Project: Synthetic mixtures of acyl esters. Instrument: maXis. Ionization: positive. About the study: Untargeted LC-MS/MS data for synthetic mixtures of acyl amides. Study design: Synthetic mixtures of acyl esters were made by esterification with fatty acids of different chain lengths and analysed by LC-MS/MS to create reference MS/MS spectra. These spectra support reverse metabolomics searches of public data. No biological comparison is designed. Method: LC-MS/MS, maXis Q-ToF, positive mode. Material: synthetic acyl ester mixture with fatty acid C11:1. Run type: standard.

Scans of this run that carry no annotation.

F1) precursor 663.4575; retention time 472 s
Peak,m/z,RA
1,163.1469,8
2,165.1615,4
3,181.0799,4
4,223.0975,3
5,245.2262,5
6,277.1053,4
7,295.1501,4
8,439.2107,5
9,461.3517,4
10,495.2682,19
11,496.2688,4
12,551.3275,11
13,552.3350,7
14,603.4863,5
15,607.3911,9
16,660.5319,4
17,661.3714,4
18,661.4143,3
19,661.5012,5
20,663.4655,100

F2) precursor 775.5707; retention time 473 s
Peak,m/z,RA
1,775.5709,100

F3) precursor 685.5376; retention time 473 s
Peak,m/z,RA
1,179.0669,1
2,181.0826,3
3,195.0989,1
4,207.1308,2
5,209.0784,1
6,237.1128,2
7,255.1182,1
8,267.1209,2
9,281.1363,1
10,303.2296,6
11,348.2196,1
12,455.3110,2
13,487.3771,34
14,488.3784,7
15,489.3864,1
16,501.3915,27
17,502.3953,8
18,503.3998,2
19,617.4663,1
20,619.4868,2
21,683.5877,2
22,685.5391,100

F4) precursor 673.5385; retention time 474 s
Peak,m/z,RA
1,181.0849,5
2,195.0993,6
3,197.0809,7
4,237.1041,5
5,253.1439,8
6,255.1243,7
7,267.1222,5
8,269.1326,5
9,311.1490,4
10,329.1538,8
11,343.1751,6
12,391.2826,47
13,392.2874,13
14,419.3147,5
15,487.3787,22
16,488.3838,8
17,489.3981,11
18,493.3854,14
19,670.5708,20
20,671.5247,66
21,671.5964,23
22,673.5432,100

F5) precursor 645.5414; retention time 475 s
Peak,m/z,RA
1,209.0835,4
2,235.1314,3
3,237.1097,3
4,321.2038,100
5,321.2412,41
6,322.2082,22
7,322.2417,8
8,329.1515,4
9,347.2983,6
10,349.2322,6
11,419.3141,5
12,447.3409,8
13,448.3484,3
14,461.3635,40
15,462.3599,10
16,603.4609,19
17,604.4668,6
18,643.5138,4

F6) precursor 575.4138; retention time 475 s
Peak,m/z,RA
1,181.0844,2
2,193.0795,2
3,223.0961,2
4,235.1281,2
5,237.1076,2
6,255.1190,3
7,277.1754,2
8,350.3441,3
9,517.3884,2
10,572.4736,2
11,573.2891,2
12,573.4023,3
13,573.4470,3
14,575.4112,100

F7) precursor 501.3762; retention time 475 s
Peak,m/z,RA
1,181.0832,4
2,193.0819,4
3,197.0777,10
4,237.1096,7
5,239.0900,4
6,251.1251,4
7,255.1234,3
8,281.1272,3
9,499.2596,4
10,499.3634,7
11,501.3769,100

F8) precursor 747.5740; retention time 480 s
Peak,m/z,RA
1,179.0706,5
2,181.0822,4
3,321.2046,4
4,419.3122,5
5,561.4086,4
6,562.3992,4
7,589.4487,4
8,709.5349,4
9,745.4179,5
10,745.5591,40
11,747.5739,100

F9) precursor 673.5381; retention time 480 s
Peak,m/z,RA
1,195.1002,1
2,207.1343,2
3,225.1420,1
4,255.1216,1
5,305.2431,2
6,345.2760,1
7,349.2332,4
8,350.2325,1
9,461.3586,14
10,462.3642,4
11,463.3584,1
12,475.3747,2
13,487.3774,1
14,489.3909,28
15,490.3941,12
16,491.3962,1
17,503.4014,1
18,504.4126,1
19,670.5488,3
20,671.5234,6
21,671.5878,2
22,673.5379,100

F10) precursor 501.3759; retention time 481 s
Peak,m/z,RA
1,197.0767,5
2,209.0801,5
3,237.1060,3
4,239.1279,3
5,255.1201,7
6,279.1235,3
7,351.1772,3
8,499.2666,3
9,499.3638,3
10,501.3765,100

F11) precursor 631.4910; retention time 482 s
Peak,m/z,RA
1,237.1106,1
2,321.2418,1
3,363.2518,3
4,377.2685,3
5,378.2708,1
6,391.2827,2
7,392.2849,1
8,405.2965,4
9,406.3014,1
10,419.3120,3
11,420.3138,1
12,447.3442,18
13,448.3484,6
14,449.3555,1
15,589.4717,1
16,595.4659,1
17,631.4905,100

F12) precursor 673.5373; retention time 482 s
Peak,m/z,RA
1,345.2776,2
2,349.2351,27
3,350.2374,4
4,461.3606,40
5,462.3622,10
6,463.3660,2
7,475.3770,3
8,476.3812,1
9,487.3761,5
10,488.3783,2
11,489.3918,4
12,490.3969,2
13,517.4296,1
14,629.4776,1
15,670.5546,1
16,671.5217,47
17,673.5367,100

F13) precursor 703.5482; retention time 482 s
Peak,m/z,RA
1,153.0479,1
2,329.1595,1
3,367.2057,1
4,519.4022,1
5,669.5316,1
6,700.5475,1
7,700.6248,1
8,701.4545,1
9,701.5411,1
10,701.5833,1
11,703.5479,100

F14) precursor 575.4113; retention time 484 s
Peak,m/z,RA
1,572.4941,3
2,573.2950,3
3,573.3405,3
4,573.4192,3
5,573.4933,4
6,575.4133,100

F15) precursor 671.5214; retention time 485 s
Peak,m/z,RA
1,165.0892,3
2,181.0827,3
3,193.0893,2
4,197.0737,2
5,209.0761,3
6,211.0914,2
7,235.1325,2
8,349.2342,8
9,350.2407,4
10,363.2499,8
11,377.2652,9
12,461.3712,2
13,487.3743,28
14,488.3767,6
15,489.3852,3
16,669.3243,2
17,669.3731,2
18,669.4340,2
19,669.5479,15
20,671.5233,100

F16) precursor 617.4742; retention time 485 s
Peak,m/z,RA
1,193.0788,1
2,197.0780,1
3,207.1343,2
4,267.1893,1
5,323.2574,1
6,329.1591,2
7,433.3293,11
8,434.3345,3
9,531.4413,1
10,540.0110,2
11,615.3370,1
12,617.4753,100

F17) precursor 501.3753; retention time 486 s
Peak,m/z,RA
1,181.0791,5
2,195.0999,6
3,253.1029,3
4,281.1360,3
5,369.1870,3
6,445.3253,4
7,501.3748,100

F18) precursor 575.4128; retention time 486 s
Peak,m/z,RA
1,192.0791,2
2,195.1013,3
3,197.0762,3
4,221.1159,2
5,237.1074,2
6,255.1146,2
7,319.2259,2
8,392.3858,2
9,517.2944,2
10,572.4742,6
11,572.5121,5
12,573.3572,3
13,573.3967,5
14,573.4894,7
15,575.4120,100

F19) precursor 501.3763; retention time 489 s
Peak,m/z,RA
1,179.1026,4
2,181.0836,9
3,193.0842,6
4,223.0950,3
5,251.1289,4
6,255.1265,4
7,269.1387,5
8,501.3778,100

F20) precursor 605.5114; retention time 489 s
Peak,m/z,RA
1,181.0856,24
2,193.0808,15
3,211.1678,25
4,603.4024,55
5,603.4570,27
6,605.5096,100

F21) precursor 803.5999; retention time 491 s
Peak,m/z,RA
1,211.0904,1
2,223.0901,1
3,438.2331,1
4,619.4530,42
5,620.4559,14
6,621.4644,3
7,803.6012,100

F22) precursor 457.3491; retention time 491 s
Peak,m/z,RA
1,183.0617,5
2,457.3488,100

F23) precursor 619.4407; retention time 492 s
Peak,m/z,RA
1,329.1519,7
2,540.0144,4
3,558.0158,4
4,617.3110,4
5,617.4359,6
6,617.4736,8
7,619.4391,100

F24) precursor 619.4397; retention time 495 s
Peak,m/z,RA
1,195.0980,4
2,477.9857,7
3,540.0007,9
4,558.0116,7
5,617.4303,8
6,619.4379,100

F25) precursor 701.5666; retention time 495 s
Peak,m/z,RA
1,209.0779,4
2,515.4037,4
3,699.5522,12
4,701.5685,100

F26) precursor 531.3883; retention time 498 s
Peak,m/z,RA
1,193.0813,3
2,209.0765,2
3,221.1155,2
4,223.0954,2
5,283.2582,2
6,325.1585,2
7,529.3787,4
8,529.4570,2
9,531.3862,100

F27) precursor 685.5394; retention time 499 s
Peak,m/z,RA
1,179.1030,1
2,181.0848,1
3,197.0797,1
4,209.0787,1
5,293.1345,1
6,345.2770,1
7,349.2343,4
8,350.2391,1
9,363.2513,27
10,364.2527,9
11,365.2579,1
12,377.2678,3
13,475.3754,3
14,487.3780,1
15,489.3898,2
16,501.3921,17
17,502.3962,7
18,503.4027,2
19,682.5712,1
20,683.5605,2
21,683.6351,8
22,685.5386,100

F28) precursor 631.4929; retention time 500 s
Peak,m/z,RA
1,181.0811,1
2,207.1391,2
3,221.1522,1
4,239.1596,1
5,249.1817,1
6,251.1241,1
7,253.1031,1
8,255.1251,2
9,267.2002,2
10,295.1613,1
11,329.1584,2
12,433.3295,6
13,434.3314,3
14,629.4374,1
15,629.5416,2
16,631.4934,100

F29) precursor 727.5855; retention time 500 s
Peak,m/z,RA
1,195.0988,1
2,222.1204,1
3,223.0886,1
4,237.1070,1
5,265.1448,1
6,267.1165,1
7,277.1465,1
8,279.1197,1
9,281.1032,1
10,355.1682,1
11,397.1828,1
12,425.2144,1
13,447.3447,31
14,448.3475,7
15,449.3506,2
16,543.4390,6
17,544.4431,2
18,685.4353,5
19,686.4370,1
20,724.6281,1
21,725.5947,5
22,727.5865,100

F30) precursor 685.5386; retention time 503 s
Peak,m/z,RA
1,181.0872,2
2,195.1001,3
3,209.0825,3
4,221.1191,2
5,237.1098,2
6,265.1058,3
7,311.1428,3
8,325.1614,2
9,343.1730,2
10,363.2574,2
11,377.2758,3
12,378.2700,2
13,391.2796,8
14,473.3578,2
15,487.3895,5
16,501.3923,26
17,502.3947,7
18,503.4098,4
19,531.4387,2
20,683.3267,2
21,683.6285,8
22,685.5394,100
